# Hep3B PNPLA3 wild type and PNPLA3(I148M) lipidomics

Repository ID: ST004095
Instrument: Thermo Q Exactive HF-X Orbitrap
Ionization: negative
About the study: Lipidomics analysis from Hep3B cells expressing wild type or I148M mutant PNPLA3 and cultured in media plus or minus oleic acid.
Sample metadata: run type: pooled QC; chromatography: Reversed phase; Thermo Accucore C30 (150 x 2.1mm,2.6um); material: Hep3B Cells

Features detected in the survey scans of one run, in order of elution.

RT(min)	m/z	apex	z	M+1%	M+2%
21.89	306.919	2.0e5	-	-	-
21.89	333.938	8.7e4	-	-	-
21.91	359.071	5.7e4	-	-	-
21.91	469.913	5.0e4	-	-	-
21.92	204.970	1.2e5	-	-	-
21.92	373.050	4.7e4	-	-	-
21.94	250.108	1.0e5	-	-	-
21.94	247.820	8.3e4	-	-	-
21.94	231.985	4.7e4	-	-	-
21.95	435.894	7.4e4	1	25	-
21.95	367.960	5.3e4	-	-	-
21.95	640.911	5.2e4	-	-	-
21.95	250.116	4.4e4	-	-	-
21.95	266.932	4.3e4	-	-	-
21.95	418.959	3.9e4	-	-	-
21.97	536.884	2.1e5	-	-	-
21.97	248.948	1.8e5	-	-	-
21.97	286.027	1.7e5	-	-	-
21.97	214.416	8.2e4	-	-	-
21.97	296.892	6.6e4	-	-	-
21.97	364.879	4.8e4	-	-	-
21.98	504.936	3.1e5	1	11	-
21.98	274.977	2.2e5	-	-	-
21.98	248.891	1.4e5	-	-	-
21.98	273.980	5.7e4	-	-	-
21.98	407.169	5.6e4	-	-	-
21.98	410.951	5.6e4	-	-	-
21.98	229.905	5.0e4	-	-	-
21.98	528.931	4.7e4	-	-	-
22.00	214.413	6.7e4	-	-	-
22.00	430.069	6.6e4	-	-	-
22.00	249.028	6.2e4	-	-	-
22.00	376.903	5.4e4	-	-	-
22.00	369.965	4.8e4	-	-	-
22.00	668.627	4.1e4	-	-	-
22.01	624.868	4.4e4	-	-	-
22.03	248.989	5.1e4	-	-	-
22.03	457.078	4.1e4	-	-	-
22.07	352.988	4.0e4	-	-	-
22.13	844.595	4.9e4	-	-	-
22.15	793.629	1.6e5	1	58	-
22.15	769.570	6.6e4	1	56	-
22.15	1096.856	4.5e4	-	-	-
22.16	797.602	3.6e5	1	55	14
22.16	811.582	5.6e4	-	-	-
22.18	859.587	1.5e5	1	60	22
22.18	781.608	4.2e4	-	-	-
22.22	242.994	5.9e4	-	-	-
22.22	248.940	5.5e4	-	-	-
22.22	248.985	4.3e4	-	-	-
22.24	241.996	1.1e5	-	-	-
22.24	486.996	8.0e4	-	-	-
22.24	747.760	7.4e4	1	39	-
22.24	498.153	7.2e4	-	-	-
22.24	594.591	5.0e4	-	-	-
22.24	280.898	4.4e4	-	-	-
22.25	374.906	1.8e5	-	-	-
22.25	470.972	1.4e5	-	-	-
22.25	468.896	1.3e5	-	-	-
22.25	248.885	1.2e5	-	-	-
22.25	339.200	1.1e5	1	26	-
22.25	436.949	1.0e5	-	-	-
22.25	444.891	7.2e4	-	-	-
22.25	572.924	6.3e4	-	-	-
22.25	556.880	4.6e4	-	-	-
22.25	569.495	4.5e4	-	-	-
22.25	460.943	4.5e4	-	-	-
22.25	298.887	4.3e4	-	-	-
22.27	248.927	4.0e4	-	-	-
22.30	249.036	9.9e4	-	-	-
22.30	481.332	9.8e4	-	-	-
22.30	664.906	4.2e4	-	-	-
22.36	248.888	1.3e5	-	-	-
22.36	510.881	1.1e5	-	-	-
22.36	214.416	7.3e4	-	-	-
22.36	596.918	4.4e4	-	-	-
22.36	295.951	4.3e4	-	-	-
22.37	538.959	1.3e5	-	-	-
22.37	442.894	1.3e5	-	-	-
22.37	674.934	6.7e4	-	-	-
22.37	512.878	5.8e4	-	-	-
22.37	348.954	5.7e4	-	-	-
22.37	458.868	4.2e4	-	-	-
22.39	578.869	1.0e5	-	-	-
22.39	606.947	9.4e4	-	-	-
22.39	401.925	6.9e4	-	-	-
22.39	646.856	6.4e4	-	-	-
22.39	296.892	6.1e4	-	-	-
22.39	580.866	4.6e4	-	-	-
22.39	605.888	4.1e4	-	-	-
22.42	249.029	9.5e4	-	-	-
22.42	473.282	6.0e4	-	-	-
22.43	742.922	4.6e4	-	-	-
22.48	482.336	4.0e4	-	-	-
22.55	781.607	4.3e4	1	63	-
22.62	214.412	6.1e4	-	-	-
22.65	248.888	5.4e4	-	-	-
22.71	597.547	5.5e4	-	-	-
22.72	214.415	6.8e4	-	-	-
22.74	248.885	7.6e4	-	-	-
22.75	757.646	8.9e4	-	-	-
22.75	412.388	4.8e4	-	-	-
22.75	803.823	4.3e4	-	-	-
22.77	460.944	4.0e4	-	-	-
22.80	758.650	6.2e4	-	-	-
22.82	1044.856	4.0e4	-	-	-
22.88	714.844	5.4e4	-	-	-
23.03	668.627	5.5e4	-	-	-
23.03	840.621	4.5e4	-	-	-
23.03	723.626	3.9e4	-	-	-
23.05	1097.860	4.0e4	-	-	-
23.09	685.505	6.1e4	-	-	-
23.09	637.590	4.7e4	-	-	-
23.09	825.632	4.5e4	-	-	-
23.14	500.439	1.3e5	-	-	-
23.14	687.485	4.0e4	-	-	-
23.19	844.595	7.9e4	-	-	-
23.19	781.608	4.7e4	-	-	-
23.20	795.588	5.7e4	-	-	-
23.22	582.530	6.0e4	-	-	-
23.22	214.417	5.4e4	-	-	-
23.22	795.634	4.0e4	-	-	-
23.23	843.592	1.5e5	-	-	-
23.23	513.452	1.1e5	-	-	-
23.25	1095.853	1.0e5	-	-	-
23.25	541.484	8.9e4	-	-	-
23.25	811.582	8.2e4	1	55	-
23.25	738.583	6.1e4	-	-	-
23.25	235.931	4.1e4	-	-	-
23.26	583.531	2.6e5	-	-	-
23.26	696.658	4.3e4	-	-	-
23.26	569.495	4.2e4	-	-	-
23.26	831.647	4.0e4	-	-	-
23.28	611.562	1.8e5	-	-	-
23.28	485.420	1.1e5	-	-	-
23.28	845.598	4.6e4	-	-	-
23.30	747.616	3.5e5	-	-	-
23.30	511.473	6.7e4	-	-	-
23.30	685.588	6.4e4	-	-	-
23.31	702.587	1.7e5	-	-	-
23.31	727.600	1.3e5	-	-	-
23.31	610.561	7.1e4	-	-	-
23.31	1017.837	6.1e4	1	64	-
23.32	467.447	3.5e5	1	32	8
23.32	713.620	2.0e5	1	52	-
23.32	214.414	8.2e4	-	-	-
23.32	817.837	4.4e4	-	-	-
23.32	636.638	4.3e4	-	-	-
23.32	740.847	4.2e4	-	-	-
23.32	520.887	4.0e4	-	-	-
23.32	493.463	4.0e4	-	-	-
23.32	810.910	4.0e4	-	-	-
23.34	453.431	3.4e5	1	35	-
23.34	495.478	3.2e5	1	33	-
23.34	439.416	3.1e5	1	34	-
23.34	509.494	2.8e5	1	38	-
23.34	743.595	2.0e5	-	-	-
23.34	241.996	1.9e5	-	-	-
23.34	397.369	1.8e5	-	-	-
23.34	551.541	1.5e5	1	46	-
23.34	455.411	9.6e4	1	41	-
23.34	248.886	9.3e4	-	-	-
23.34	483.442	9.1e4	-	-	-
23.34	566.560	6.2e4	-	-	-
23.34	369.337	5.5e4	-	-	-
23.34	242.994	5.1e4	-	-	-
23.34	296.893	5.0e4	-	-	-
23.34	803.822	4.9e4	-	-	-
23.34	297.059	4.5e4	-	-	-
23.34	469.426	4.1e4	-	-	-
23.36	425.400	2.8e5	1	29	-
23.36	537.525	2.3e5	1	45	-
23.36	523.509	2.0e5	1	44	-
23.36	710.650	1.5e5	-	-	-
23.36	411.384	1.4e5	-	-	-
23.36	204.970	8.2e4	-	-	-
23.36	498.153	7.4e4	-	-	-
23.36	761.605	6.8e4	-	-	-
23.36	383.353	6.8e4	-	-	-
23.36	775.791	6.6e4	-	-	-
23.36	789.807	5.9e4	1	47	-
23.36	315.254	5.3e4	-	-	-
23.36	465.431	4.5e4	-	-	-
23.36	622.623	4.4e4	-	-	-
23.36	567.536	4.3e4	-	-	-
23.36	650.654	4.3e4	-	-	-
23.36	437.400	4.2e4	-	-	-
23.36	441.395	4.2e4	-	-	-
23.36	203.928	4.0e4	-	-	-
23.37	609.558	1.4e5	-	-	-
23.37	1011.871	1.1e5	1	80	-
23.37	612.565	9.3e4	-	-	-
23.37	607.603	8.9e4	1	40	-
23.37	249.033	8.8e4	-	-	-
23.37	248.891	7.5e4	-	-	-
23.37	471.404	6.5e4	-	-	-
23.37	248.941	4.3e4	-	-	-
23.37	367.961	4.2e4	-	-	-
23.37	595.568	4.2e4	-	-	-
23.37	553.502	4.0e4	-	-	-
